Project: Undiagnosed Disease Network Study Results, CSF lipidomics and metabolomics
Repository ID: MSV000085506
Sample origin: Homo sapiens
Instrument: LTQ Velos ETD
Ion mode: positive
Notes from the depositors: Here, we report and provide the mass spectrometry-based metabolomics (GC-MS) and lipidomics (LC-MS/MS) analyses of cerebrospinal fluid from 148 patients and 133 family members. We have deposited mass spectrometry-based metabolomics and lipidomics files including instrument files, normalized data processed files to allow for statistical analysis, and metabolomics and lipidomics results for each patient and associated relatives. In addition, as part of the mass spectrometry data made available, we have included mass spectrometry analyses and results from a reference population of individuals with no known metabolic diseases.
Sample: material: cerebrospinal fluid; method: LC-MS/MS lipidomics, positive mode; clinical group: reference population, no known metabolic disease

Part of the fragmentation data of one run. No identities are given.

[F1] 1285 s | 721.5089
704.7072 <43> 703.7820 <65> 702.9749 <78> 663.5284 <129> 661.5787 <94> 533.3077 <32> 385.3540 <35> 185.1364 <79> 184.0565 <1000>

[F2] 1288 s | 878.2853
830.0370 <59> 829.3228 <1000> 828.3846 <157> 607.1889 <69> 311.1811 <37> 237.2090 <245>

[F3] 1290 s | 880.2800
311.0992 <53> 239.0769 <235> 238.0810 <255> 237.0803 <1000> 223.0645 <36> 163.0612 <47>

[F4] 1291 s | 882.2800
313.0971 <44> 311.0997 <42> 241.0733 <44> 240.0780 <109> 239.0769 <580> 238.0810 <456> 237.0803 <1000> 163.0612 <45>

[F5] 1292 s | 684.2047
475.0055 <72> 429.0904 <424> 418.9969 <45> 415.0390 <34> 400.9861 <168> 359.0301 <785> 355.0713 <681> 341.0191 <1000> 324.9880 <30> 299.0628 <123> 295.1042 <34> 285.0109 <190> 281.0524 <177> 267.0000 <92> 239.0960 <142> 225.0438 <282> 223.0644 <71> 221.0852 <465> 207.0331 <86> 167.0559 <39> 149.0455 <294> 147.0661 <80>

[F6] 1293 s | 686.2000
477.0054 <111> 431.0883 <572> 430.0911 <197> 429.0902 <257> 402.9840 <246> 361.0275 <819> 360.0307 <432> 359.0300 <720> 357.0693 <697> 356.0724 <386> 355.0714 <609> 343.0169 <1000> 342.0198 <520> 341.0191 <1000> 299.0624 <160> 287.0080 <112> 285.0108 <234> 283.0499 <126> 281.0524 <209> 239.0961 <251> 227.0398 <140> 225.0440 <478> 223.0807 <245> 222.0857 <200> 221.0852 <684> 207.0335 <158> 149.0455 <555> 147.0663 <154>

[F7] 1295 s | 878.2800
829.3203 <1000> 828.6362 <182> 818.6210 <41> 607.2085 <42> 237.0907 <165>

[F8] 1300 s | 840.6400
186.0496 <59> 185.0128 <211> 184.0158 <1000>

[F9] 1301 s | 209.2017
209.2046 <1000> 206.2405 <14> 192.1813 <94> 191.0984 <239> 182.2177 <263> 168.0797 <10> 167.1493 <101> 153.1910 <42> 148.9731 <129> 123.1341 <9> 121.1055 <11> 86.1203 <10>

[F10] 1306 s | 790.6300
186.0343 <86> 185.0645 <242> 184.0543 <1000>

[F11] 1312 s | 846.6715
829.6979 <32> 814.7073 <185> 810.6333 <55> 788.6880 <1000> 787.6884 <135> 786.8952 <52> 705.6616 <72> 530.3723 <30> 528.4062 <60> 504.4104 <85> 387.2839 <31>

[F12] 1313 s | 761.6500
743.7020 <70> 742.6995 <116> 186.0657 <55> 185.0486 <200> 184.0452 <1000>

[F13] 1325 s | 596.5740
536.3787 <954> 529.5241 <1000> 333.3640 <762> 310.2927 <911> 261.0977 <875> 237.7832 <841> 220.2399 <898> 180.9025 <815> 127.1324 <843> 113.1501 <810>

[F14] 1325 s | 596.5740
587.3035 <104> 580.6205 <88> 579.6340 <1000> 578.8005 <726> 577.7781 <265> 560.5104 <96> 553.6099 <62> 539.4869 <128> 538.5054 <270> 537.5508 <202> 536.2657 <80> 535.4120 <90> 534.1049 <90> 532.5674 <86> 523.5219 <771> 522.9202 <218> 521.6743 <97> 519.4297 <63> 507.4929 <139> 503.2931 <70> 467.4273 <592> 451.4058 <71> 412.2487 <61> 407.3380 <113> 391.4644 <58> 313.2552 <140> 311.2177 <98> 209.1980 <69>

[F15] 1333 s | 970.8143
670.6655 <1000> 670.3420 <265> 669.6583 <80> 615.2825 <41> 614.2780 <439> 558.2151 <180> 482.5086 <125> 370.1901 <102> 369.1844 <107> 314.1277 <83> 182.0332 <37>

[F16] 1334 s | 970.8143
914.7989 <222> 913.8535 <48> 670.6918 <1000> 669.9460 <351> 614.3539 <68>

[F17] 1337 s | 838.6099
806.6794 <668> 791.6357 <49> 779.6528 <40> 778.6793 <53> 550.4476 <118> 522.4228 <1000> 504.4149 <56> 184.0649 <279>

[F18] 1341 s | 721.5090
714.0037 <126> 697.4139 <101> 589.9178 <113> 516.0015 <129> 386.2682 <96> 360.3108 <116> 290.7277 <107> 184.0741 <1000> 175.9864 <98> 122.9075 <109> 114.1425 <117> 96.1187 <114> 96.0650 <99>

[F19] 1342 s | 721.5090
704.6370 <274> 703.6351 <1000> 702.7342 <161> 693.8264 <92> 692.4460 <146> 687.6184 <127> 686.7598 <108> 685.7552 <160> 675.5157 <110> 663.6433 <132> 662.9376 <159> 661.5867 <135> 660.8550 <96> 658.5301 <121> 647.5461 <143> 636.5422 <148> 633.4598 <154> 605.5574 <100> 591.3331 <136> 573.3040 <93> 563.5238 <100> 526.8757 <97> 492.4194 <105> 401.3641 <153> 383.1459 <108> 361.2407 <100> 347.1257 <94> 184.0480 <241>

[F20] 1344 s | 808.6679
790.4680 <33> 749.5647 <118> 625.5741 <359> 624.5682 <45> 262.2526 <86> 186.0782 <85> 185.0776 <147> 184.0740 <1000> 146.9829 <68> 125.0006 <33>

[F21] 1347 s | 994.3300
977.7835 <34> 976.4315 <84> 936.6124 <581> 935.5720 <1000> 911.9982 <35> 908.8055 <32> 890.5327 <90> 843.7576 <65> 838.5443 <51> 790.7076 <34> 635.6235 <32>

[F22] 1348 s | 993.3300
976.8886 <71> 975.9327 <178> 974.6658 <99> 961.6399 <39> 956.7457 <39> 950.0335 <38> 935.6609 <1000> 933.9632 <60> 930.7700 <42> 911.6498 <36> 908.7835 <47> 907.7586 <97> 905.3027 <36> 865.6500 <34> 830.7328 <46> 827.6941 <31> 808.3035 <38>

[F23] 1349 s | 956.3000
311.0997 <32> 240.0776 <70> 239.0770 <491> 238.0809 <425> 237.0804 <1000> 223.0650 <31> 163.0611 <52>

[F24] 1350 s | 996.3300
993.7240 <202> 979.0844 <265> 978.4693 <669> 977.5179 <494> 960.9587 <365> 937.7834 <743> 936.8699 <636> 936.0056 <250> 921.9443 <197> 911.6661 <247> 910.9655 <214> 908.3851 <322> 906.3605 <175> 893.4357 <206> 876.5142 <216> 865.7119 <268> 853.8418 <255> 846.8436 <1000> 837.3555 <361> 812.7105 <188> 795.9064 <322> 743.6950 <657> 742.6323 <290> 729.8167 <215> 642.6821 <184> 602.4827 <173> 599.5369 <240> 518.4658 <236>

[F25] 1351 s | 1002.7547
749.6506 <94> 748.5069 <54> 651.5812 <252> 282.2592 <86> 254.2099 <1000>

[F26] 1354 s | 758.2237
503.1092 <50> 475.0059 <78> 429.0906 <183> 415.0386 <583> 400.9867 <51> 359.0302 <539> 355.0713 <470> 344.9780 <178> 341.0192 <736> 326.9671 <120> 299.0629 <739> 295.1043 <31> 285.0109 <116> 281.0524 <1000> 267.0000 <54> 239.0960 <157> 225.0439 <294> 223.0645 <40> 221.0853 <507> 207.0333 <85> 167.0560 <80> 149.0455 <609> 147.0663 <152>

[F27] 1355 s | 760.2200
431.0891 <113> 417.0364 <345> 416.0393 <321> 415.0386 <348> 361.0282 <246> 360.0309 <274> 359.0302 <427> 357.0692 <233> 356.0722 <229> 355.0716 <370> 344.9775 <133> 343.0171 <307> 342.0197 <340> 341.0192 <573> 301.0606 <235> 300.0634 <323> 299.0629 <715> 285.0109 <129> 283.0496 <350> 282.0528 <422> 281.0525 <1000> 239.0958 <157> 225.0439 <344> 222.0856 <171> 221.0853 <537> 184.0741 <428> 149.0455 <899> 147.0663 <220>

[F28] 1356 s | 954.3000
311.0975 <52> 239.0773 <186> 238.0809 <229> 237.0803 <1000> 223.0646 <54> 163.0615 <32>

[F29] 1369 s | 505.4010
497.0272 <628> 488.2736 <202> 487.3784 <395> 473.5247 <34> 469.3961 <90> 464.1640 <32> 449.2795 <44> 447.2249 <100> 446.1963 <40> 445.2244 <128> 443.4512 <63> 429.2097 <32> 421.1452 <47> 420.2307 <53> 419.2877 <41> 417.2682 <81> 408.3259 <263> 407.2717 <1000> 385.2942 <75> 375.3033 <32> 271.1340 <32>

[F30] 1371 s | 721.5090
667.7747 <164> 633.3076 <190> 593.3253 <170> 348.0642 <221> 340.2395 <181> 325.0351 <156> 322.2343 <205> 255.1218 <227> 251.1186 <241> 247.9715 <178> 184.0739 <1000> 130.1459 <181>

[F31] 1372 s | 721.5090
704.5201 <541> 703.6765 <1000> 702.7020 <221> 689.7008 <223> 685.8288 <134> 685.1974 <134> 678.2266 <101> 675.5580 <106> 663.4667 <479> 662.7181 <112> 661.5043 <485> 647.4707 <223> 636.3957 <189> 623.5258 <197> 591.3787 <244> 571.2785 <92> 535.3272 <99> 533.3657 <207> 521.4581 <92> 505.2187 <103> 477.1854 <243> 445.3724 <101> 407.2972 <109> 405.2425 <109> 387.3201 <93> 383.2616 <155> 357.3092 <145> 184.1672 <181>

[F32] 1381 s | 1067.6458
1011.5853 <219> 955.5219 <1000> 899.4595 <973> 843.3970 <803> 787.3350 <144>

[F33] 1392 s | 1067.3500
1049.3120 <51> 1031.7474 <79> 1012.5211 <51> 1011.6898 <1000> 1009.0733 <38> 955.7741 <113> 785.7799 <31>

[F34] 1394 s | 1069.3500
1051.8209 <94> 1036.7886 <33> 1013.6891 <254> 1012.6898 <109> 1009.7133 <63> 982.0262 <60> 957.7888 <50> 833.9288 <50> 813.5517 <47> 790.7443 <108> 788.6547 <1000> 787.6100 <804> 785.6909 <32> 784.8516 <204> 771.1307 <83> 760.7131 <54> 759.5459 <219> 749.7015 <54> 737.5871 <43> 717.2563 <46> 657.6663 <32> 552.5896 <31> 503.4091 <86> 440.1025 <45> 429.2060 <83> 418.3179 <66> 368.2256 <69>

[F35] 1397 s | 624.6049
615.9221 <1000> 607.1705 <525> 606.4695 <609> 582.1861 <154> 579.6133 <135> 578.3541 <144> 568.4048 <512> 566.7216 <175> 564.3165 <183> 563.1997 <84> 559.9503 <242> 539.2658 <110> 532.6218 <156> 530.5422 <80> 522.2927 <103> 512.6074 <122> 509.3891 <157> 507.3371 <101> 494.1902 <107> 466.4245 <101> 422.3756 <86> 412.8098 <111> 382.3593 <158> 368.3494 <93> 320.2814 <79> 297.0961 <189> 273.7585 <97> 129.0747 <150>

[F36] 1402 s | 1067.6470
1011.5856 <119> 955.5210 <1000> 899.4586 <230> 843.3972 <40>

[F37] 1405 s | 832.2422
429.0911 <49> 418.9977 <44> 415.0386 <239> 400.9860 <135> 359.0298 <203> 355.0712 <1000> 344.9772 <87> 341.0190 <273> 326.9674 <58> 299.0628 <378> 285.0109 <217> 281.0523 <482> 267.0002 <113> 239.0961 <153> 225.0437 <170> 221.0852 <522> 207.0332 <64> 184.0740 <82> 149.0455 <324> 147.0661 <89>

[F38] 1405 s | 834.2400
417.0361 <206> 416.0398 <135> 415.0367 <198> 402.9814 <121> 400.9866 <104> 361.0276 <109> 359.0301 <229> 357.0689 <694> 356.0716 <458> 355.0710 <1000> 343.0151 <147> 342.0181 <119> 341.0180 <227> 301.0616 <144> 300.0639 <169> 299.0628 <436> 285.0110 <233> 283.0493 <194> 282.0529 <187> 281.0523 <535> 239.0957 <188> 225.0440 <242> 223.0822 <141> 222.0847 <142> 221.0850 <688> 184.0742 <159> 149.0453 <595> 147.0665 <116>

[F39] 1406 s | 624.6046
616.2137 <372> 607.5865 <200> 606.5650 <1000> 596.9955 <95> 594.3987 <145> 592.6498 <117> 581.0346 <224> 568.3789 <261> 567.3005 <86> 566.6515 <318> 565.3027 <187> 564.1462 <377> 551.3988 <102> 543.4162 <107> 539.8885 <99> 497.5452 <103> 424.2686 <155> 395.2207 <108> 381.2630 <97> 380.3238 <108> 362.8908 <101> 340.4092 <111> 335.0944 <112> 325.2069 <121> 297.2356 <169> 251.2481 <86> 223.1593 <89> 221.2295 <114>

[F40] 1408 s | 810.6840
751.5836 <112> 734.2069 <53> 627.5876 <334> 626.5737 <85> 557.4992 <47> 480.3114 <49> 372.6920 <50> 342.4015 <61> 287.2926 <49> 262.2544 <374> 229.2672 <49> 184.0741 <1000> 146.9829 <110> 140.0432 <46> 133.0871 <83>

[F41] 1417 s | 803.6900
785.7336 <260> 186.0521 <99> 185.0399 <256> 184.0210 <1000>

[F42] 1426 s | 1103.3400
1054.2836 <1000> 1053.5046 <235> 237.0761 <31>

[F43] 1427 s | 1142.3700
1105.9333 <465> 1093.0742 <93> 1084.8667 <246> 1069.0756 <110> 1060.8757 <253> 1057.0710 <185> 1046.5801 <265> 1044.9224 <128> 1002.4166 <90> 917.0013 <326> 859.6162 <128> 856.6414 <104> 844.5310 <166> 837.6979 <111> 828.0417 <284> 826.8329 <172> 824.7189 <130> 821.6029 <101> 812.7328 <176> 801.6539 <256> 797.4427 <1000> 791.1402 <111> 748.5212 <91> 699.7097 <200> 632.5370 <417> 583.3811 <160> 547.5263 <104> 465.6609 <332>

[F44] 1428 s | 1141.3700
1124.0258 <276> 1123.1420 <190> 1106.0419 <203> 1104.2621 <146> 1095.2073 <171> 1085.8098 <100> 1081.9489 <213> 1079.5696 <121> 1057.0568 <345> 1056.3032 <286> 1039.0441 <124> 1012.8865 <101> 1009.7562 <134> 967.1044 <114> 942.0869 <204> 859.8315 <114> 853.0239 <151> 831.7028 <198> 826.6174 <148> 820.9223 <149> 811.6212 <122> 797.5001 <604> 796.6549 <1000> 795.6718 <196> 731.9265 <191> 710.9825 <123> 465.7036 <153> 464.7719 <163>

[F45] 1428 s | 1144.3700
1134.0819 <314> 1125.8491 <134> 1114.9390 <194> 1112.5369 <113> 1111.8182 <115> 1108.1217 <140> 1096.4515 <99> 1084.0453 <425> 1059.8519 <134> 956.1812 <218> 930.7267 <160> 911.8584 <110> 856.9504 <104> 855.7355 <236> 852.9498 <188> 844.1021 <517> 823.5794 <169> 822.8196 <140> 821.5163 <109> 801.6263 <175> 799.6392 <1000> 798.6439 <365> 665.8577 <158> 509.3438 <236> 505.4587 <106> 487.4714 <180> 481.4407 <93> 416.4851 <181>

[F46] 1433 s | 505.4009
497.0352 <337> 488.4235 <113> 487.3957 <405> 462.7128 <48> 448.4591 <45> 447.1202 <31> 446.1987 <91> 445.3012 <107> 431.2436 <31> 417.2735 <47> 408.3574 <220> 407.2673 <1000> 385.0539 <161> 351.1846 <33> 293.0933 <36> 283.0744 <34> 179.0562 <30>

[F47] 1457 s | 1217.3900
1208.4562 <924> 1198.5872 <363> 1181.3947 <1000> 1178.8219 <383> 1164.7263 <470> 1159.0806 <440> 1157.6249 <425> 1135.8046 <192> 1132.6915 <216> 1131.9061 <454> 1033.3317 <687> 1027.3577 <151> 1014.2166 <370> 935.4705 <146> 912.3581 <337> 898.9163 <262> 872.7003 <154> 868.6133 <233> 866.8663 <293> 852.6741 <240> 843.2745 <218> 737.2834 <509> 595.2442 <166>

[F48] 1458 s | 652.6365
635.6541 <560> 634.6676 <920> 616.1035 <75> 608.5229 <101> 596.4231 <211> 595.0445 <129> 593.9359 <220> 592.8043 <162> 579.5853 <163> 574.4805 <111> 567.3449 <217> 539.4960 <198> 531.1906 <137> 522.7023 <121> 520.3913 <202> 509.1970 <82> 503.3711 <137> 498.8728 <235> 395.0689 <79> 378.4103 <107> 369.4202 <96> 346.7146 <82> 329.2533 <104> 311.3505 <879> 307.2187 <74> 297.2870 <1000> 267.7343 <115> 195.0853 <190>

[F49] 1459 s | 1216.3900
1199.2611 <776> 1198.3878 <314> 1178.5428 <430> 1169.2322 <302> 1159.2871 <705> 1157.9059 <978> 1157.2025 <830> 1155.9720 <749> 1152.0844 <470> 1139.0890 <1000> 1134.9927 <250> 1130.9231 <614> 1129.7461 <447> 1123.9659 <367> 1094.0175 <331> 1050.9255 <282> 916.3710 <550> 913.0637 <386> 868.5013 <235> 853.2482 <415> 851.9716 <425> 847.8535 <236> 836.0343 <251> 719.4313 <368> 717.9077 <402> 679.7952 <310> 613.5295 <822> 465.2341 <552>

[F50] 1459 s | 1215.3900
1198.1520 <1000> 1196.8591 <364> 1179.0568 <277> 1176.4828 <216> 1171.8053 <282> 1158.5438 <208> 1157.8966 <476> 1156.9193 <667> 1154.8494 <511> 1139.1580 <303> 1130.8917 <546> 1129.8599 <394> 1127.8461 <296> 998.9798 <216> 959.8831 <241> 915.1433 <220> 880.3857 <414> 875.6431 <208> 866.6410 <420> 852.7977 <507> 851.8894 <454> 836.9311 <248> 835.6985 <310> 834.9169 <260> 690.4918 <212> 675.9937 <262> 652.6429 <212> 604.7022 <387>

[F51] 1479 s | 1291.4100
1276.0216 <262> 1274.1221 <219> 1273.4501 <632> 1272.6838 <835> 1256.2159 <676> 1255.1450 <385> 1237.7726 <304> 1233.4410 <401> 1217.2310 <318> 1212.8945 <253> 1206.2247 <284> 1190.6375 <763> 1161.3770 <365> 1160.0341 <629> 1153.5519 <696> 1141.2009 <429> 1090.0013 <266> 1009.4600 <481> 1001.1744 <396> 951.2048 <329> 912.7368 <186> 911.5323 <281> 909.6961 <551> 822.5836 <208> 725.5270 <805> 663.7883 <1000> 431.4240 <437> 381.2631 <505>
